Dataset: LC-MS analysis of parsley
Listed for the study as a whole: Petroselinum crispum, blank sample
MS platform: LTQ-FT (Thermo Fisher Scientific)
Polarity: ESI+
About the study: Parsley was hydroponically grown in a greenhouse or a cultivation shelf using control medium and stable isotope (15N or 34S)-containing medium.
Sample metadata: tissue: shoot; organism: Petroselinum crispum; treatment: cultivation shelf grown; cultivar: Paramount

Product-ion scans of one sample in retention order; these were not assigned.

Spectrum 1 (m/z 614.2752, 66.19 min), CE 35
{<596.214, 999> <595.255, 397> <605.286, 365> <554.240, 235> <479.475, 201> <581.530, 198> <570.253, 192> <582.675, 176> <411.786, 170> <451.379, 142> <541.428, 134> <514.677, 129> <321.209, 121> <323.132, 120>}

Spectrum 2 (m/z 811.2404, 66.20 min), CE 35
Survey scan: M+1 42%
{<271.079, 999> <519.139, 528> <563.308, 100> <313.211, 79> <792.604, 45> <295.090, 27> <545.295, 25> <794.162, 22> <746.432, 20> <349.138, 16> <501.264, 16> <453.906, 15> <725.125, 15> <793.418, 13>}

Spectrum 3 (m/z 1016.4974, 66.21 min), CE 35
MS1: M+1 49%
{<854.442, 999> <308.034, 577> <836.499, 382> <998.486, 348> <887.495, 211> <725.316, 204> <529.490, 139> <980.418, 116> <818.500, 108> <869.431, 99> <461.426, 95> <689.488, 90> <941.431, 89> <707.329, 82>}

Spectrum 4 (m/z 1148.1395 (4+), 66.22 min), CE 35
{<1334.977, 999> <1334.335, 881> <1369.952, 780> <926.237, 659> <961.529, 656> <1419.578, 633> <827.091, 529> <1469.191, 408> <1370.670, 406> <1525.837, 281> <686.546, 240> <905.368, 220> <1609.477, 208> <876.659, 200>}

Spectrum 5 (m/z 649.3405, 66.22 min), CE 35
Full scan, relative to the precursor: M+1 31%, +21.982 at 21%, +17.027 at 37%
{<631.313, 999> <605.323, 342> <632.142, 257> <599.197, 235> <618.576, 232> <630.579, 232> <616.272, 229> <539.566, 209> <423.449, 183> <339.279, 179> <517.216, 178> <577.430, 178> <510.514, 157> <466.570, 156>}

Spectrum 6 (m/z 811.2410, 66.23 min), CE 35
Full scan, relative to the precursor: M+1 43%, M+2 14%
{<271.183, 999> <519.215, 510> <563.233, 181> <792.609, 56> <313.221, 40> <676.459, 33> <367.305, 31> <747.775, 29> <781.210, 17> <308.071, 15> <679.471, 14> <670.086, 14> <658.425, 13> <760.820, 13>}

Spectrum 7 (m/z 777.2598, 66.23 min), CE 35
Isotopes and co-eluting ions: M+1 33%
{<271.055, 999> <519.202, 426> <529.294, 71> <758.761, 54> <759.570, 34> <313.237, 33> <501.342, 31> <745.118, 19> <475.068, 15> <597.176, 14> <633.528, 12> <691.334, 12> <349.183, 12> <766.359, 11>}

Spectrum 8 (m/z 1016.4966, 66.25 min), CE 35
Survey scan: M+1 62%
{<854.463, 999> <308.133, 490> <998.439, 410> <836.505, 334> <887.394, 256> <725.383, 149> <818.462, 120> <461.476, 113> <707.391, 95> <980.383, 95> <941.564, 86> <529.591, 77> <869.373, 60> <689.393, 58>}

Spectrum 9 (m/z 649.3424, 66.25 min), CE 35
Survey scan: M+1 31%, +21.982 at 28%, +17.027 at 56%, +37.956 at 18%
{<630.514, 999> <631.355, 664> <587.448, 347> <619.359, 292> <605.051, 236> <626.691, 230> <613.524, 220> <602.834, 200> <376.944, 193> <629.845, 177> <617.393, 170> <359.410, 155> <614.934, 147> <221.085, 143>}

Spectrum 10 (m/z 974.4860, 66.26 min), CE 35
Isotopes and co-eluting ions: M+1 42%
{<812.538, 999> <683.504, 358> <665.471, 283> <845.353, 148> <794.493, 96> <737.511, 55> <899.500, 45> <827.287, 33> <776.676, 33> <775.357, 23> <580.560, 23> <487.440, 22> <956.476, 20> <719.710, 20>}

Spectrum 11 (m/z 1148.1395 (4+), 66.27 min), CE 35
{<1301.354, 999> <985.845, 899> <617.349, 795> <563.041, 780> <717.502, 727> <1016.246, 707> <687.494, 705> <1129.194, 492> <771.628, 446> <1104.034, 405> <967.382, 394> <929.719, 358> <765.551, 351> <434.270, 343>}

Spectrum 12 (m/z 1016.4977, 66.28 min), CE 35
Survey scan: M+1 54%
{<854.309, 999> <308.201, 462> <836.388, 388> <998.318, 386> <887.395, 186> <707.336, 176> <725.445, 160> <818.496, 156> <461.376, 142> <529.536, 131> <980.570, 114> <689.463, 97> <941.373, 95> <869.342, 75>}

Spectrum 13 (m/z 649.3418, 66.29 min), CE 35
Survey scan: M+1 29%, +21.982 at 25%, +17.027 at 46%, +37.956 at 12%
{<631.461, 999> <630.620, 413> <349.251, 234> <640.899, 222> <501.947, 205> <317.092, 180> <591.925, 172> <605.499, 167> <585.297, 167> <387.364, 160> <613.459, 157> <637.302, 143> <612.492, 138> <587.703, 123>}

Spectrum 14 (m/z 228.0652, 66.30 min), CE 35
{<186.822, 999> <210.196, 405> <211.147, 344> <182.016, 155> <200.123, 124> <169.908, 85> <168.092, 72> <172.089, 67> <199.000, 58> <207.071, 51> <164.036, 43> <155.991, 42> <207.840, 41> <191.999, 38>}

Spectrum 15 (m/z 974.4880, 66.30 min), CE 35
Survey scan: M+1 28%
{<812.466, 999> <683.484, 329> <665.560, 262> <794.493, 141> <845.487, 134> <737.622, 112> <827.430, 56> <719.568, 39> <899.397, 38> <956.385, 29> <776.521, 27> <731.022, 26> <935.965, 26> <580.427, 20>}

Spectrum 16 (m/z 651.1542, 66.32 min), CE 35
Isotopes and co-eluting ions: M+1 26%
{<271.087, 999> <519.147, 573> <433.187, 64> <565.174, 51> <475.187, 35> <632.494, 23> <633.314, 20> <501.183, 18> <403.284, 15>}

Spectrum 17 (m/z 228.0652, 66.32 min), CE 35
{<186.997, 999> <210.123, 871> <211.153, 471> <207.897, 260> <172.109, 165> <216.035, 160> <171.133, 158> <192.026, 155> <182.026, 136> <200.075, 134> <213.187, 99> <183.894, 97> <169.062, 85> <154.121, 77>}

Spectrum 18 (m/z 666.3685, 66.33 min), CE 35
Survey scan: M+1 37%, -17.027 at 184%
{<648.309, 999> <657.251, 425> <647.407, 398> <649.414, 344> <580.342, 273> <469.321, 270> <633.615, 251> <415.475, 240> <554.204, 229> <550.661, 225> <527.690, 213> <500.288, 196> <486.130, 182> <635.731, 175>}

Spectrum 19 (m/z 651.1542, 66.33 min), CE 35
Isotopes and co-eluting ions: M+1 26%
{<271.092, 999> <519.130, 658> <520.237, 161> <272.155, 143> <433.146, 58> <565.100, 52> <633.371, 31> <475.153, 22> <566.137, 22> <403.160, 21> <501.175, 17> <607.163, 15> <434.084, 11> <634.292, 10>}

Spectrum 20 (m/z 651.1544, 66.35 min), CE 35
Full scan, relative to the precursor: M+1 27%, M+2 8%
{<271.144, 999> <519.269, 648> <433.133, 51> <565.192, 50> <475.276, 36> <403.197, 35> <633.304, 23> <632.253, 13> <501.078, 11>}

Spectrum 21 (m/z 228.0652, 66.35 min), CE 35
{<186.952, 999> <210.144, 875> <211.119, 709> <181.950, 331> <200.014, 327> <192.236, 279> <217.050, 217> <215.872, 208> <208.020, 172> <168.038, 172> <188.916, 111> <184.209, 111> <185.209, 107> <142.035, 94>}

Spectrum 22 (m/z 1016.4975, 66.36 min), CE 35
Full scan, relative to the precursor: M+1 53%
{<854.361, 999> <308.070, 448> <998.416, 403> <855.356, 305> <836.443, 234> <999.381, 194> <887.346, 190> <837.475, 131> <707.532, 128> <725.425, 127> <980.402, 118> <461.473, 89> <888.458, 86> <689.468, 78>}

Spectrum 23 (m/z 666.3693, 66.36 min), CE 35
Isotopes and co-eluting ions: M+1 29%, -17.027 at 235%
{<648.451, 999> <622.938, 887> <522.665, 643> <647.797, 634> <630.357, 471> <632.664, 430> <573.171, 429> <410.413, 410> <584.066, 410> <644.655, 408> <504.217, 403> <265.109, 381> <325.187, 369> <579.768, 368>}

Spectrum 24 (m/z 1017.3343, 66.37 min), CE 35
{<854.391, 999> <308.101, 533> <998.444, 531> <836.461, 295> <887.435, 279> <725.261, 263> <855.460, 196> <980.512, 166> <869.372, 120> <461.483, 116> <818.443, 115> <707.568, 103> <941.501, 94> <689.494, 79>}

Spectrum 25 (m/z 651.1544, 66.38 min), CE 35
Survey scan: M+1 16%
{<271.161, 999> <519.136, 594> <433.165, 50> <565.217, 45> <633.182, 22> <403.279, 21> <475.169, 20> <632.299, 19> <501.310, 13>}

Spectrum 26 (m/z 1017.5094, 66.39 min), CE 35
{<854.396, 999> <308.076, 706> <855.425, 567> <998.397, 559> <836.388, 332> <725.382, 294> <887.351, 227> <837.398, 189> <999.649, 183> <461.466, 152> <980.561, 150> <726.282, 128> <869.506, 117> <689.595, 109>}

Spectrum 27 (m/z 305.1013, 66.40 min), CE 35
{<203.004, 999> <287.271, 27>}

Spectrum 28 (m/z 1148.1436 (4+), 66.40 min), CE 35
{<1334.994, 999> <1370.265, 414> <961.885, 333> <876.798, 309> <1419.605, 305> <827.205, 301> <926.170, 252> <1525.706, 228> <770.476, 190> <1469.550, 177> <926.814, 125> <1371.078, 117> <1420.426, 111> <1470.212, 110>}

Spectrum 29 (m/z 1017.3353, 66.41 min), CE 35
{<854.495, 999> <308.153, 642> <836.382, 504> <998.327, 357> <887.422, 326> <707.495, 257> <725.356, 208> <869.479, 145> <855.412, 144> <980.499, 140> <818.562, 139> <529.434, 120> <689.565, 104> <941.510, 96>}

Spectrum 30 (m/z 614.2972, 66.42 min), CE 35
{<596.317, 999> <595.578, 498> <555.496, 332> <556.391, 309> <568.911, 226> <347.355, 188> <484.855, 179> <605.082, 178> <543.803, 172> <475.312, 158> <476.208, 147> <605.949, 139> <597.383, 127> <581.536, 126>}

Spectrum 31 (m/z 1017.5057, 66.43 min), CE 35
{<854.384, 999> <308.150, 551> <836.487, 411> <998.388, 369> <725.346, 297> <855.485, 296> <887.370, 203> <707.533, 175> <999.560, 156> <529.387, 150> <980.507, 143> <941.446, 134> <837.570, 120> <818.577, 115>}

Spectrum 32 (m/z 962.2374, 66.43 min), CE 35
{<943.445, 999> <917.242, 809> <881.564, 788> <879.778, 729> <746.060, 727> <905.018, 622> <846.336, 447> <802.912, 419> <680.447, 370> <912.629, 347> <901.472, 308> <948.963, 303> <519.512, 299> <572.274, 281>}

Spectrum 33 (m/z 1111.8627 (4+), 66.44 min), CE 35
{<1518.393, 999> <705.083, 605> <1093.411, 411> <1068.732, 262> <1409.075, 232> <1012.679, 219> <1486.425, 204> <1363.955, 202> <591.940, 181> <996.682, 146> <468.859, 144> <1050.569, 128> <648.334, 121> <1060.886, 119>}

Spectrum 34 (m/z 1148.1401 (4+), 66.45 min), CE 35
{<967.442, 999> <1129.426, 727> <1185.789, 612> <826.761, 539> <1018.298, 512> <1103.594, 494> <1115.621, 319> <985.274, 286> <1354.598, 270> <737.979, 240> <1034.596, 236> <753.805, 213> <1111.915, 189> <577.345, 188>}

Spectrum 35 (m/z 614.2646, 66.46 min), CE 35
{<595.593, 999> <596.544, 806> <567.696, 322> <581.569, 314> <547.538, 299> <604.741, 225> <555.969, 179> <400.772, 176> <325.291, 169> <554.404, 155> <582.372, 152> <570.535, 145> <534.676, 141> <458.474, 137>}

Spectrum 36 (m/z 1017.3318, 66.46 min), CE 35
{<854.375, 999> <308.139, 444> <998.375, 378> <836.382, 312> <725.352, 188> <887.328, 164> <707.531, 153> <855.304, 135> <980.502, 119> <461.412, 97> <818.411, 88> <869.533, 84> <689.290, 79> <529.431, 75>}

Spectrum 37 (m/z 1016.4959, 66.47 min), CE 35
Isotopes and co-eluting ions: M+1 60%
{<854.425, 999> <308.167, 515> <855.295, 380> <725.345, 267> <998.404, 220> <887.395, 209> <836.430, 196> <999.271, 174> <818.507, 115> <707.295, 89> <980.720, 78> <461.435, 77> <837.543, 75> <888.625, 73>}

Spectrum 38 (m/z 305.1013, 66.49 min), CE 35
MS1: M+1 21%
{<203.034, 999> <287.220, 28>}

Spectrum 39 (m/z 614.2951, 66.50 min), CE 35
{<595.444, 999> <596.396, 928> <568.483, 219> <570.397, 214> <577.322, 170> <533.387, 150> <556.294, 128> <363.041, 117> <586.603, 107> <569.517, 106> <359.276, 105> <571.398, 101> <585.318, 100> <581.715, 100>}

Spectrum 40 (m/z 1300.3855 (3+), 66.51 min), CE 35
{<1550.677, 999> <1486.338, 644> <1408.901, 376> <1692.184, 364> <1564.165, 276> <1804.995, 251> <1239.695, 237> <1542.362, 227> <1272.607, 223> <1271.654, 202> <1524.137, 181> <1026.270, 176> <1056.776, 161> <1180.783, 141>}

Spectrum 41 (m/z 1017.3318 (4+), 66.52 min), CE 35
{<855.471, 999> <854.374, 699> <308.142, 671> <998.574, 389> <878.981, 346> <725.293, 325> <999.430, 310> <887.452, 307> <1269.032, 252> <836.493, 227> <941.953, 224> <1155.905, 190> <765.438, 164> <888.671, 154>}

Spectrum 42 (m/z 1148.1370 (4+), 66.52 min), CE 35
{<1334.345, 999> <961.596, 708> <1419.231, 562> <876.484, 528> <926.088, 478> <1369.864, 356> <1139.610, 211> <1609.772, 205> <677.638, 178> <1439.445, 174> <1419.852, 157> <869.580, 133> <802.586, 129> <797.718, 124>}

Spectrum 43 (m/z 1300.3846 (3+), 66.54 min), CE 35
{<1245.714, 999> <1691.907, 664> <1394.562, 567> <1282.143, 514> <1115.170, 406> <799.107, 371> <962.493, 318> <1280.143, 275> <1409.059, 270> <1331.627, 252> <1114.238, 217> <488.319, 181> <664.254, 170> <806.352, 152>}

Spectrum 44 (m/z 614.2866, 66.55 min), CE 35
{<595.749, 999> <569.628, 568> <597.260, 402> <605.635, 370> <563.127, 284> <570.620, 271> <567.682, 249> <298.964, 207> <512.256, 198> <430.407, 195> <541.057, 190> <596.595, 190> <490.798, 182> <361.280, 176>}

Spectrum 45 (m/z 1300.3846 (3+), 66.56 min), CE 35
{<1281.431, 999> <1285.835, 747> <1240.153, 651> <1150.143, 318> <891.653, 288> <1864.976, 230> <1267.849, 181> <1263.383, 162>}

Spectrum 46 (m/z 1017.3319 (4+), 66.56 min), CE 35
{<308.192, 999> <854.363, 988> <855.402, 724> <888.471, 496> <999.135, 448> <887.587, 383> <836.449, 377> <708.428, 266> <1155.443, 262> <837.509, 247> <1247.533, 215> <707.482, 190> <309.124, 186> <869.506, 175>}

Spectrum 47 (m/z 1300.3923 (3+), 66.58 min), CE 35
{<1273.234, 999> <1281.769, 510> <1277.714, 502> <1255.747, 462> <945.232, 347> <1213.659, 154> <1319.292, 135>}

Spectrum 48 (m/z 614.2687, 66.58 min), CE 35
{<595.443, 999> <596.425, 410> <449.728, 171> <583.459, 167> <586.449, 165> <552.424, 163> <597.171, 156> <572.745, 152> <582.659, 151> <368.292, 145> <520.144, 144> <577.204, 142> <431.723, 127> <569.467, 121>}

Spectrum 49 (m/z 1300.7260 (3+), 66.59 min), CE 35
{<1183.739, 999> <1245.419, 797> <1840.388, 413> <846.289, 309> <1282.278, 232> <543.443, 218> <1160.661, 210>}

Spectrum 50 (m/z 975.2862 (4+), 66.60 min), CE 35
{<705.020, 999> <799.549, 508> <1691.885, 364> <648.404, 291> <1245.888, 281> <942.411, 269> <1692.865, 239> <1033.994, 140> <927.583, 135> <696.655, 134> <1302.772, 120> <800.615, 117> <1409.290, 110> <957.596, 104>}

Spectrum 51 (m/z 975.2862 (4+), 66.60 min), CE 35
{<704.915, 999> <1245.683, 570> <799.523, 564> <1033.914, 357> <1256.260, 356> <1691.853, 351> <648.338, 283> <1563.873, 260> <813.059, 244> <1692.949, 241> <810.301, 234> <859.626, 209> <1179.751, 189> <1246.374, 180>}

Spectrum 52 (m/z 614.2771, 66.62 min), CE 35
{<595.525, 999> <596.476, 613> <569.251, 389> <533.254, 354> <361.210, 332> <407.502, 297> <561.562, 276> <577.558, 223> <515.494, 215> <597.558, 199> <553.442, 191> <452.927, 191> <524.836, 187> <542.384, 186>}

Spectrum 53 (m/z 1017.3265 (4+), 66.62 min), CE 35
{<855.393, 999> <854.609, 838> <999.353, 749> <308.184, 670> <836.366, 570> <1155.915, 414> <970.682, 377> <914.304, 340> <837.442, 315> <1154.981, 295> <822.534, 239> <307.570, 234> <707.412, 230> <725.733, 229>}

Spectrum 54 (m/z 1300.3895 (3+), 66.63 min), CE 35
{<1236.379, 999> <1485.196, 757> <1281.648, 619> <751.446, 474> <978.361, 391> <1069.191, 129> <1196.700, 119> <1103.087, 91>}

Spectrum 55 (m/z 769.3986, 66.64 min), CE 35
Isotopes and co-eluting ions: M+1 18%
{<751.510, 999> <607.382, 462> <750.695, 296> <519.500, 261> <723.464, 190> <491.599, 179> <605.818, 120> <539.522, 119> <733.273, 118> <511.402, 111> <463.382, 103> <586.733, 101> <681.512, 100> <441.508, 100>}

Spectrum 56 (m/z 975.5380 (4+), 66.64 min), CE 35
{<705.019, 999> <1246.146, 408> <813.341, 361> <799.448, 356> <1691.861, 355> <1179.752, 201> <666.939, 200> <795.482, 179> <648.314, 162> <927.591, 151> <830.973, 142> <1040.773, 124> <649.200, 113> <1302.090, 107>}

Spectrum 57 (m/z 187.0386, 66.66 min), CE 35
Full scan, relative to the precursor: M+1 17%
{<142.930, 999> <115.051, 256> <159.000, 169> <130.941, 125> <169.026, 12>}

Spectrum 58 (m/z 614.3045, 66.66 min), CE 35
{<596.379, 999> <595.484, 729> <540.519, 322> <360.894, 250> <570.451, 229> <558.528, 217> <574.010, 217> <511.197, 211> <556.098, 203> <602.391, 197> <605.687, 195> <504.255, 195> <585.410, 180> <492.736, 169>}

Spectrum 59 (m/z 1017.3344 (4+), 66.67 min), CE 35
{<970.695, 999> <855.582, 806> <878.746, 633> <1155.386, 573> <999.355, 515> <1183.453, 499> <1156.141, 465> <1063.814, 441> <850.990, 287> <1247.279, 243> <765.515, 223> <973.202, 210> <1212.119, 205> <870.442, 202>}

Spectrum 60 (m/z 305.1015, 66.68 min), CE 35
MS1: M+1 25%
{<202.988, 999> <287.250, 34>}

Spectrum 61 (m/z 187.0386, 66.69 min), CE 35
{<143.005, 999> <115.004, 234> <159.066, 175> <131.053, 134> <179.096, 14>}

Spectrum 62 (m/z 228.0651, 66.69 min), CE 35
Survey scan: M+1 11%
{<207.989, 999> <186.844, 485> <210.141, 407> <182.017, 237> <200.139, 174> <217.119, 148> <172.051, 127> <184.080, 102> <164.170, 79> <180.085, 70> <168.026, 69> <116.086, 62> <211.187, 62> <153.955, 59>}

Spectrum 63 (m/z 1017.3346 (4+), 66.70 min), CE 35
{<970.825, 999> <1155.431, 895> <878.746, 728> <1063.890, 677> <1183.649, 415> <765.538, 368> <855.429, 347> <1247.318, 294> <914.281, 282> <1156.167, 227> <837.371, 226> <851.188, 218> <1212.318, 212> <1120.165, 208>}

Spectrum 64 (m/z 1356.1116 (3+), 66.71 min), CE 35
{<1796.613, 999> <1198.174, 931> <1247.288, 415> <1231.812, 232> <1648.024, 191> <1797.313, 172> <1303.699, 163> <1847.594, 130> <570.576, 120> <1218.853, 115> <1748.252, 112> <1154.715, 112> <1534.154, 105> <1183.509, 95>}

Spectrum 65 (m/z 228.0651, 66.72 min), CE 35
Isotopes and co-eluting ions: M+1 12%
{<208.080, 999> <210.162, 826> <186.952, 657> <217.025, 564> <207.232, 528> <182.114, 390> <200.214, 185> <186.065, 149> <215.877, 142> <211.112, 116> <175.134, 96> <172.191, 96> <125.961, 87> <154.180, 85>}

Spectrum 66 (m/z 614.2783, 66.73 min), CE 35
{<596.445, 999> <595.402, 698> <577.150, 350> <590.240, 252> <568.423, 251> <534.814, 245> <570.394, 234> <359.115, 230> <480.253, 219> <266.211, 209> <460.388, 206> <567.361, 174> <328.340, 168> <579.099, 163>}

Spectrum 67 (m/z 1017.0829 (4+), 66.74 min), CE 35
{<998.441, 999> <854.502, 984> <308.055, 790> <980.614, 404> <461.559, 269> <725.376, 195> <836.478, 182> <978.751, 158> <957.430, 152> <768.456, 151> <999.301, 147> <860.630, 139> <796.640, 130> <529.723, 123>}

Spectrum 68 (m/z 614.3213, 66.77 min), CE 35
{<596.363, 999> <597.130, 639> <595.496, 637> <592.569, 242> <578.409, 230> <570.063, 216> <314.925, 211> <546.601, 187> <572.390, 187> <525.394, 153> <523.332, 151> <587.118, 147> <449.982, 138> <539.398, 135>}

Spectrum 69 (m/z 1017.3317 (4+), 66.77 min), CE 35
{<1155.539, 999> <970.772, 927> <878.717, 924> <1064.013, 563> <1120.312, 547> <855.261, 514> <765.585, 493> <1183.713, 359> <1268.711, 298> <999.436, 259> <957.885, 251> <984.215, 250> <914.094, 241> <308.105, 234>}

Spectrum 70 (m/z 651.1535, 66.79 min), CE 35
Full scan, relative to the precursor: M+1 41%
{<271.068, 999> <519.148, 610> <565.085, 70> <433.127, 53> <475.154, 40> <633.420, 24> <403.096, 16> <632.356, 15> <313.199, 14>}

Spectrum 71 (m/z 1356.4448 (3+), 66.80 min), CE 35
{<1797.276, 999> <1198.292, 877> <1796.672, 731> <1247.322, 466> <1231.962, 266> <1648.386, 259> <1248.019, 220> <1303.709, 168> <1403.919, 166> <1460.487, 137> <1591.365, 128> <1534.043, 115> <1338.070, 115> <1218.845, 114>}

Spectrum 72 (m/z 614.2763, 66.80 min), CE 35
{<596.467, 999> <595.332, 863> <360.974, 301> <578.369, 268> <533.497, 241> <604.722, 224> <541.544, 194> <583.359, 173> <426.126, 169> <570.640, 164> <567.690, 154> <553.558, 153> <573.312, 152> <597.385, 148>}

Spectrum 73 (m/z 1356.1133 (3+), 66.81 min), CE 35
{<1796.654, 999> <1198.027, 873> <1247.265, 398> <1231.771, 275> <1403.860, 191> <1303.960, 190> <1648.052, 170> <1183.551, 108> <1797.450, 102> <1847.189, 100> <1590.943, 98> <570.552, 94> <1460.518, 94> <1248.073, 86>}

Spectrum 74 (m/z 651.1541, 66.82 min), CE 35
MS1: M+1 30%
{<271.078, 999> <519.145, 617> <433.138, 68> <565.177, 57> <475.220, 30> <633.348, 28> <403.125, 22> <184.015, 16> <632.321, 15> <501.093, 14> <607.035, 13>}

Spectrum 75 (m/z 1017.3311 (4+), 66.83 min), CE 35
{<998.408, 999> <854.405, 737> <308.173, 318> <836.517, 289> <833.679, 163> <887.340, 155> <855.414, 151> <707.667, 128> <770.179, 126> <980.581, 120> <999.522, 114> <786.984, 108> <1484.814, 105> <994.344, 101>}

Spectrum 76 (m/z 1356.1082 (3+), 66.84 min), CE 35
{<1198.199, 999> <1796.694, 950> <1247.401, 490> <1231.741, 345> <1648.050, 176> <1460.641, 172> <1183.459, 169> <1748.193, 151> <1847.150, 150> <1403.939, 148> <1303.289, 146> <1303.976, 145> <1192.387, 123> <1232.505, 118>}

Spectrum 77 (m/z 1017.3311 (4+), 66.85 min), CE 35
{<970.877, 999> <878.925, 887> <1247.751, 626> <1156.031, 531> <1269.244, 482> <1155.209, 391> <914.182, 367> <765.534, 343> <1156.739, 320> <999.465, 282> <1063.769, 273> <879.939, 236> <1212.330, 233> <1183.708, 231>}

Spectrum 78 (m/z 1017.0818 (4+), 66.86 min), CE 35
{<854.340, 999> <998.546, 799> <308.075, 577> <887.406, 291> <1000.337, 277> <980.867, 273> <982.539, 263> <999.473, 250> <707.286, 239> <818.426, 210> <851.520, 207> <991.198, 205> <869.306, 199> <1454.872, 196>}

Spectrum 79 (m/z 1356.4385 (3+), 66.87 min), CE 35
{<1198.288, 999> <1796.638, 796> <1797.333, 739> <1247.336, 435> <1648.267, 297> <1247.959, 254> <1460.583, 220> <1232.124, 207> <1304.169, 202> <1404.047, 193> <1218.861, 172> <1847.180, 131> <1534.291, 101> <1231.518, 100>}

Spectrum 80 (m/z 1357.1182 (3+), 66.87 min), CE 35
{<1198.660, 999> <1797.168, 996> <1797.877, 900> <1248.052, 509> <1232.246, 382> <1648.499, 262> <1247.364, 221> <1304.566, 197> <1591.721, 168> <1847.774, 165> <1219.075, 159> <1649.327, 153> <1183.610, 146> <1461.592, 141>}

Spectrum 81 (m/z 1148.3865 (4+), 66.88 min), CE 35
{<1334.479, 999> <1369.983, 843> <961.566, 648> <1419.336, 555> <876.611, 540> <926.060, 396> <1581.753, 231> <1300.863, 205> <1089.849, 186> <714.060, 153> <1673.394, 138> <905.468, 130> <530.264, 130> <1130.048, 128>}

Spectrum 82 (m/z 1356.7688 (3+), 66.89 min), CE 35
{<1797.057, 999> <1198.380, 943> <1797.799, 330> <1247.616, 316> <1232.005, 230> <1648.400, 203> <1404.242, 155> <1460.809, 144> <1183.438, 129> <1303.624, 120> <1534.226, 99> <1219.117, 99> <1796.416, 90> <1248.407, 86>}

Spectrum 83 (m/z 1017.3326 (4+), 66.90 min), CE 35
{<854.500, 999> <998.475, 753> <308.093, 444> <836.420, 279> <1000.418, 270> <952.310, 223> <887.194, 196> <892.278, 185> <999.420, 177> <995.942, 160> <1225.025, 157> <1281.003, 139> <1155.688, 132> <935.362, 128>}

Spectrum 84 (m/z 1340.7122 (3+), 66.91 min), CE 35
{<1156.457, 999> <1369.455, 972> <1308.159, 704> <1617.433, 523> <988.234, 413> <1418.950, 391> <1320.013, 378> <1533.969, 340> <1321.049, 285> <787.182, 279> <1003.937, 270> <1129.576, 245> <1311.769, 218> <1155.388, 140>}

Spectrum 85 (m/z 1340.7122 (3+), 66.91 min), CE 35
{<1617.402, 999> <1314.039, 894> <1296.717, 871> <1304.714, 579> <1175.913, 543> <1609.161, 506> <1073.104, 437> <1748.548, 405> <1391.482, 202> <500.613, 200> <1843.806, 200> <1286.733, 184> <623.318, 182> <1209.322, 143>}

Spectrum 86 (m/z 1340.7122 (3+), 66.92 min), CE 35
{<1607.895, 999> <1311.399, 968> <466.363, 701> <1638.062, 608> <1298.244, 607> <1639.570, 538> <1309.835, 436> <1255.641, 417> <1617.048, 359> <772.304, 320> <1322.256, 313> <1213.548, 298> <457.106, 175> <1426.430, 113>}

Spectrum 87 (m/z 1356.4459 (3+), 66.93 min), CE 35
{<1198.281, 999> <1797.213, 966> <1796.592, 643> <1247.552, 540> <1231.928, 321> <1648.382, 249> <1460.718, 157> <1218.803, 153> <1183.459, 152> <1403.845, 144> <1591.225, 116> <1847.610, 115> <1534.213, 102> <1192.581, 101>}

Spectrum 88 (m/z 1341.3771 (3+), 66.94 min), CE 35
{<1608.248, 999> <1476.015, 737> <1146.189, 563> <1208.893, 509> <1128.065, 479> <1418.871, 449> <640.120, 330> <1323.115, 312> <1206.003, 307> <1748.571, 288> <869.016, 282> <1052.265, 261> <1321.381, 240> <787.154, 199>}

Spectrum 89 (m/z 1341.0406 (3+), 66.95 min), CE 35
{<1382.151, 999> <1188.365, 932> <1072.591, 896> <1369.220, 861> <1369.903, 784> <1053.920, 672> <1304.507, 609> <1378.437, 550> <1298.033, 470> <1748.339, 356> <1165.661, 336> <816.825, 314> <958.008, 217> <1282.538, 214>}

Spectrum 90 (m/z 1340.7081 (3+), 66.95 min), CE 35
{<1300.012, 999> <640.197, 639> <984.689, 622> <1496.216, 558> <1617.276, 545> <1052.442, 390> <1295.942, 350> <1310.757, 329> <1294.043, 318> <1246.781, 298> <998.680, 271> <1363.080, 233> <964.195, 226> <1618.511, 217>}

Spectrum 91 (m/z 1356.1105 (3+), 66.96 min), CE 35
{<1797.070, 999> <1198.507, 871> <1247.574, 504> <1797.840, 288> <1648.745, 239> <1232.242, 215> <1404.417, 194> <1304.252, 139> <1219.092, 133> <1460.959, 118> <1847.988, 99> <1591.555, 82> <1297.507, 79> <1248.418, 77>}
